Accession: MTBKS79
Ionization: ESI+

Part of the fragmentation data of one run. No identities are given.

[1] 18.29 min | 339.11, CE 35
147.03:100, 119.06:3

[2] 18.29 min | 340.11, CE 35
148.09:100, 147.07:84, 119.12:3

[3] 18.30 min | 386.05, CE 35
326.17:3, 311.08:11, 257.01:100, 239.95:9, 209.03:10

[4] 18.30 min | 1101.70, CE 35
1083.47:31, 1073.47:4, 1043.43:24, 970.49:5, 892.33:6, 891.38:9, 834.24:5, 665.27:100, 647.31:26, 607.23:11, 504.24:5, 486.27:7, 485.31:17, 339.26:7

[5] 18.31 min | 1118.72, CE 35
921.37:100, 893.00:54, 512.47:41

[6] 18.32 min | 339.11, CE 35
147.06:100

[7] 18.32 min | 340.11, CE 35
148.19:100, 147.05:82, 119.09:3

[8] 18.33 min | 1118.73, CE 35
806.72:100, 671.11:37, 667.02:77

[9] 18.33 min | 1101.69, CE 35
1083.67:25, 1043.41:19, 970.40:5, 892.48:7, 891.41:7, 745.34:3, 665.23:100, 647.27:28, 607.32:8, 504.19:3, 486.27:8, 485.24:18, 391.34:4, 339.16:5

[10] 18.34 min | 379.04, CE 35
310.99:100, 310.00:33

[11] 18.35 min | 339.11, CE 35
147.05:100

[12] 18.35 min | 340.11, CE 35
148.10:100, 147.02:79, 119.12:4

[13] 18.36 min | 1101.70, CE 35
1083.69:24, 1043.43:18, 988.32:4, 892.44:6, 891.51:6, 745.04:4, 665.32:100, 647.29:31, 607.32:7, 504.31:3, 486.25:8, 485.25:18, 391.25:3, 339.26:6

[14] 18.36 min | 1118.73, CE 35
825.61:100, 711.05:63

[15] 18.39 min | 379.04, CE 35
311.06:100, 309.99:29

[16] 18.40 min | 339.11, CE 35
147.06:100, 119.09:3

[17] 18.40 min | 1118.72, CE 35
1086.60:47, 1059.82:75, 1033.87:100, 941.07:70, 915.65:41, 668.35:8

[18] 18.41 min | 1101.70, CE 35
1083.51:25, 1043.39:20, 988.47:5, 970.45:6, 892.38:6, 891.40:6, 745.35:3, 665.30:100, 647.34:25, 607.28:9, 504.23:4, 486.16:8, 485.24:18, 339.14:4

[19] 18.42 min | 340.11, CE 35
322.83:3, 322.13:7, 304.11:4, 148.09:100, 147.07:92, 120.15:5, 119.12:4

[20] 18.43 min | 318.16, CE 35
301.14:80, 300.15:93, 259.20:4, 258.13:24, 240.20:5, 201.07:4, 175.18:100, 158.12:52, 157.13:19, 144.10:32

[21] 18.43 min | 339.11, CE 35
147.08:100

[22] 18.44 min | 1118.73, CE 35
964.61:41, 947.68:76, 908.13:23, 681.09:100

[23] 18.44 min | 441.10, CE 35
423.73:5, 422.92:13, 395.08:7, 386.80:10, 355.15:4, 351.17:7, 343.84:100, 326.13:14, 311.15:5, 307.20:7, 291.22:7, 263.10:7, 193.18:32, 182.13:4

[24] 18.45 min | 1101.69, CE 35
1083.65:28, 1043.50:18, 970.36:6, 892.38:6, 891.46:6, 745.36:4, 665.23:100, 647.30:28, 632.37:4, 607.25:9, 514.42:3, 486.22:11, 485.31:16, 339.20:4

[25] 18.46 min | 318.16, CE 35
301.18:84, 300.18:100, 259.21:4, 258.19:23, 257.52:3, 240.15:4, 239.17:3, 201.16:4, 175.16:95, 158.07:61, 157.14:24, 144.09:28, 139.19:3, 112.23:3

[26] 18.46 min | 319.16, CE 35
302.15:54, 301.14:100, 300.20:49, 259.22:18, 258.14:15, 240.12:4, 201.11:5, 176.18:30, 175.17:84, 159.22:19, 158.15:62, 157.15:18, 145.20:11, 144.14:25

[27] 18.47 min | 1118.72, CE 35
1057.38:26, 969.06:20, 836.00:100, 799.52:44, 689.31:21, 559.99:36

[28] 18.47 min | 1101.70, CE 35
1083.67:24, 1043.39:22, 970.42:8, 891.57:5, 834.15:4, 745.31:4, 665.26:100, 647.23:23, 632.35:5, 607.29:12, 504.30:5, 486.40:7, 485.30:17, 339.21:6

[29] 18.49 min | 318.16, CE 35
301.23:90, 300.17:99, 259.14:3, 258.08:30, 201.19:6, 175.13:100, 158.17:59, 157.24:21, 144.15:31, 139.19:4

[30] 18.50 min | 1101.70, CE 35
1083.62:37, 1073.55:4, 1043.39:21, 988.47:4, 970.56:6, 892.46:6, 891.34:7, 665.30:100, 647.32:31, 607.34:12, 598.19:5, 486.16:9, 485.26:17, 339.16:6

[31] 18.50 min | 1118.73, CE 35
1099.87:93, 968.98:56, 939.73:100, 923.17:79, 904.78:65, 848.32:73, 825.94:75, 668.43:76

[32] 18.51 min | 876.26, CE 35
651.96:10, 531.06:100, 530.45:12, 490.00:4, 369.02:67, 351.08:22

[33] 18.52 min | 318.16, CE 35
301.15:66, 300.16:94, 259.19:3, 258.19:32, 240.37:4, 239.30:5, 201.14:5, 175.15:100, 158.20:42, 157.23:16, 144.22:34, 114.23:3

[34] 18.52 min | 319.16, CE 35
302.25:42, 301.15:100, 300.18:64, 259.24:14, 258.16:20, 240.17:4, 201.20:6, 176.26:21, 175.18:94, 159.14:15, 158.14:57, 157.19:22, 145.12:10, 144.07:26

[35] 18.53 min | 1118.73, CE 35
1086.70:100, 1074.43:27, 928.65:7, 926.62:18, 843.26:34, 779.58:19, 699.12:23, 664.01:13

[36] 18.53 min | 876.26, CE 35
801.68:5, 713.68:4, 651.99:5, 530.91:100, 369.01:63, 351.08:20

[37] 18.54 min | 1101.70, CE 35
1083.71:25, 1043.50:20, 988.44:4, 970.56:6, 892.40:5, 891.41:7, 665.25:100, 664.65:4, 647.27:29, 607.30:11, 504.27:6, 486.23:9, 485.30:17, 339.23:5

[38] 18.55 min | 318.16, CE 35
301.14:78, 300.13:99, 258.06:26, 240.27:4, 201.10:6, 175.11:100, 158.19:57, 157.10:21, 144.06:33, 112.13:3

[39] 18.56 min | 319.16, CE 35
302.20:43, 301.13:100, 300.13:62, 259.13:15, 258.10:20, 201.21:5, 176.13:21, 175.12:84, 159.21:13, 158.16:58, 157.19:22, 145.19:9, 144.10:26, 112.06:4

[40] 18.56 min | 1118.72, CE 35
1100.53:26, 1009.45:100, 969.32:38, 962.08:43, 833.68:65, 667.25:41

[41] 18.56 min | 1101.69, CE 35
1083.55:30, 1043.38:17, 988.31:5, 970.46:6, 892.42:6, 891.37:6, 745.07:3, 665.24:100, 647.35:28, 607.30:10, 504.25:5, 486.14:6, 485.26:16, 339.28:5

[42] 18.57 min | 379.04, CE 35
310.98:100, 310.00:33

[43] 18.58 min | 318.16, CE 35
301.14:82, 300.19:91, 283.23:4, 259.23:4, 258.11:27, 240.20:5, 239.23:4, 201.14:7, 175.14:100, 158.10:58, 157.10:22, 144.19:30, 112.20:3

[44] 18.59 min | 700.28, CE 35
682.40:7, 681.32:5, 519.88:10, 518.88:4, 475.76:5, 358.75:13, 357.04:4, 341.05:81, 325.50:7, 323.25:13, 291.11:5, 271.27:10, 235.07:100, 205.11:8

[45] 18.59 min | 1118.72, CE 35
1012.39:67, 904.81:93, 887.07:100, 755.94:31

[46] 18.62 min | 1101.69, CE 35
1083.68:27, 1043.47:18, 970.37:7, 892.47:6, 891.39:6, 745.35:4, 665.27:100, 647.23:27, 632.30:4, 607.23:8, 504.23:3, 486.16:7, 485.20:20, 339.26:6

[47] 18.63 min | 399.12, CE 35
237.02:100, 160.12:27

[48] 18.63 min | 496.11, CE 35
479.53:22, 478.89:100, 478.21:19, 460.14:8, 450.07:18, 415.85:8, 399.35:14, 398.70:33, 391.32:14, 375.10:21, 351.22:13, 330.32:8, 310.34:11, 295.90:11

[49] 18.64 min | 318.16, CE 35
301.15:76, 300.16:100, 283.12:3, 258.17:25, 240.20:4, 239.21:4, 201.18:6, 175.15:95, 158.14:59, 157.21:22, 144.16:30

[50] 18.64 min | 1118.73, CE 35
1057.25:75, 757.21:36, 738.53:54, 667.10:100

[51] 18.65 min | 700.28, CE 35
665.43:17, 635.73:12, 629.34:41, 537.39:12, 520.28:20, 518.29:9, 502.98:8, 393.25:9, 358.37:20, 340.93:100, 307.16:9, 263.15:12, 248.99:9, 234.92:96

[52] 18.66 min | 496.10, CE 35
479.24:86, 478.29:61, 452.26:21, 416.25:7, 398.98:100, 375.12:26, 373.93:10, 366.26:6, 350.34:13, 312.94:8, 310.30:18, 265.04:8, 204.93:6, 177.24:5

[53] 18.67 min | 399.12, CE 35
279.16:4, 237.06:100, 160.17:26

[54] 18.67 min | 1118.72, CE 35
1101.20:100, 938.54:59, 743.30:54

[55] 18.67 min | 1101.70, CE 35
1083.58:35, 1043.39:25, 988.59:4, 970.50:6, 892.47:6, 891.53:8, 665.35:100, 664.73:7, 647.28:29, 632.17:4, 607.32:9, 486.22:11, 485.28:24, 339.20:7

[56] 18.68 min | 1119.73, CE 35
971.72:60, 800.56:100

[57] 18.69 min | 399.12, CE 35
237.05:100, 160.10:27

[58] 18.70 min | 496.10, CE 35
487.73:6, 479.09:100, 478.29:25, 469.41:10, 467.87:12, 415.80:6, 399.18:29, 374.88:19, 368.63:15, 337.07:9, 316.02:5, 310.29:21, 292.14:6, 277.25:8

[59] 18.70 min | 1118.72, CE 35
1100.67:100, 1054.69:28

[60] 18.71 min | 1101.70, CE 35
1083.54:22, 1043.35:14, 970.34:4, 892.39:6, 891.32:6, 665.24:100, 647.21:24, 632.21:4, 607.19:8, 536.13:4, 504.30:5, 486.26:8, 485.26:17, 339.05:5

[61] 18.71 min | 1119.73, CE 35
1101.06:100, 1076.16:16, 1005.02:49

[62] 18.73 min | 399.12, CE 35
279.13:3, 237.03:100, 160.20:28

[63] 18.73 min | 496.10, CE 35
488.62:11, 487.42:9, 479.09:65, 478.39:100, 447.38:23, 443.97:9, 431.86:9, 403.24:6, 398.91:47, 394.38:8, 375.09:24, 334.31:11, 296.04:14, 257.38:9

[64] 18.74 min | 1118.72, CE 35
647.04:100

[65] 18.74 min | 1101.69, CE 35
1083.54:33, 1043.60:16, 988.39:5, 970.55:5, 892.42:4, 891.47:10, 665.22:100, 647.31:27, 607.32:10, 598.36:4, 504.22:4, 486.21:8, 485.32:18, 339.14:7

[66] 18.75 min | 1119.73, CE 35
1073.65:57, 963.05:71, 781.34:84, 633.19:18, 588.29:100

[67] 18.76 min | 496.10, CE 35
478.90:100, 473.50:20, 450.09:15, 449.33:7, 423.23:11, 422.34:21, 399.08:12, 374.95:14, 365.08:7, 351.06:7, 325.17:6, 256.92:8, 249.07:8, 229.35:9

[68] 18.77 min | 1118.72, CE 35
1101.69:19, 807.51:100, 500.53:27

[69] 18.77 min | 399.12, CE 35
381.16:4, 367.05:4, 279.14:10, 237.10:100, 160.09:28

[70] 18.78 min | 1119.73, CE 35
1075.84:52, 840.40:46, 788.29:40, 719.35:64, 638.80:48, 418.30:100

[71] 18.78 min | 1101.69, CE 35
1083.63:36, 1043.51:21, 988.44:5, 970.43:6, 892.38:7, 891.39:6, 665.34:100, 647.30:27, 607.26:12, 504.31:7, 486.23:10, 485.30:17, 391.27:6, 339.18:6

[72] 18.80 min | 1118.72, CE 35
1100.66:77, 1074.18:30, 1038.41:41, 1029.33:26, 891.35:42, 796.25:100, 757.08:31, 666.64:26, 642.43:26

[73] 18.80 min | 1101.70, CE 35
1083.63:30, 1043.39:21, 970.53:7, 892.37:6, 891.39:9, 745.27:4, 665.25:100, 647.21:27, 607.28:9, 514.34:5, 504.22:4, 486.28:7, 485.23:18, 339.20:4

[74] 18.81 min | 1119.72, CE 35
1101.24:38, 1099.58:65, 1091.32:100, 1087.16:34, 938.69:43, 819.12:57, 779.19:18

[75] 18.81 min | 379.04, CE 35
310.98:100, 310.05:37

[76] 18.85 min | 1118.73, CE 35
1058.92:100, 956.20:46, 745.52:69

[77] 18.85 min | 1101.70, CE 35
1083.62:31, 1043.55:15, 988.39:4, 970.51:5, 892.39:5, 891.51:8, 859.44:4, 665.23:100, 647.26:29, 607.26:11, 598.40:4, 486.29:8, 485.27:19, 339.27:5

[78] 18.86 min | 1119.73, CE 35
1086.85:100, 986.35:63, 956.07:89, 916.95:15, 815.93:22, 766.30:83, 683.63:22

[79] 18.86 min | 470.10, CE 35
323.98:100, 162.07:22

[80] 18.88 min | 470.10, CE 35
323.96:100, 162.09:23

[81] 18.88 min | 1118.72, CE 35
1100.49:68, 1008.45:61, 955.66:25, 910.56:100, 851.46:61, 771.10:25

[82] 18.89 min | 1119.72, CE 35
1075.67:100, 1072.94:74, 783.10:47

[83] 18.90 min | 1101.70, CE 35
1083.57:23, 1043.45:16, 988.40:4, 970.51:4, 892.35:5, 891.41:4, 665.21:100, 647.29:27, 607.35:10, 598.38:4, 504.37:5, 486.27:8, 485.29:14, 339.28:5

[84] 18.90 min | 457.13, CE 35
439.04:49, 421.13:9, 403.07:19, 372.96:7, 361.11:15, 337.05:6, 319.12:4, 295.07:100, 277.11:7

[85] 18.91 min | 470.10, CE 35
324.04:100, 162.15:24

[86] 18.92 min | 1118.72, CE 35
1086.69:69, 1076.02:100, 987.34:66, 915.47:20, 701.52:13, 637.00:48, 403.30:24, 392.40:57

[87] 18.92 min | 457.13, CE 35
438.96:46, 421.04:8, 403.03:20, 373.11:7, 361.00:19, 337.06:8, 319.13:5, 295.08:100, 277.22:6

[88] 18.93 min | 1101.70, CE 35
1083.64:30, 1043.52:20, 970.43:6, 892.46:7, 891.40:7, 665.34:100, 664.72:10, 647.37:29, 632.29:5, 607.26:12, 504.17:6, 486.24:7, 485.27:18, 339.26:6

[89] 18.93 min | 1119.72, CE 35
1075.78:33, 859.32:47, 609.11:100, 511.21:68

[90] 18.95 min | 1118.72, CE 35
1068.31:11, 971.19:20, 956.07:14, 727.68:34, 637.83:100, 459.26:44

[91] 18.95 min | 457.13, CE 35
439.03:60, 421.11:10, 411.15:3, 403.08:20, 373.10:9, 361.12:15, 337.17:11, 319.10:4, 295.02:100, 277.17:4
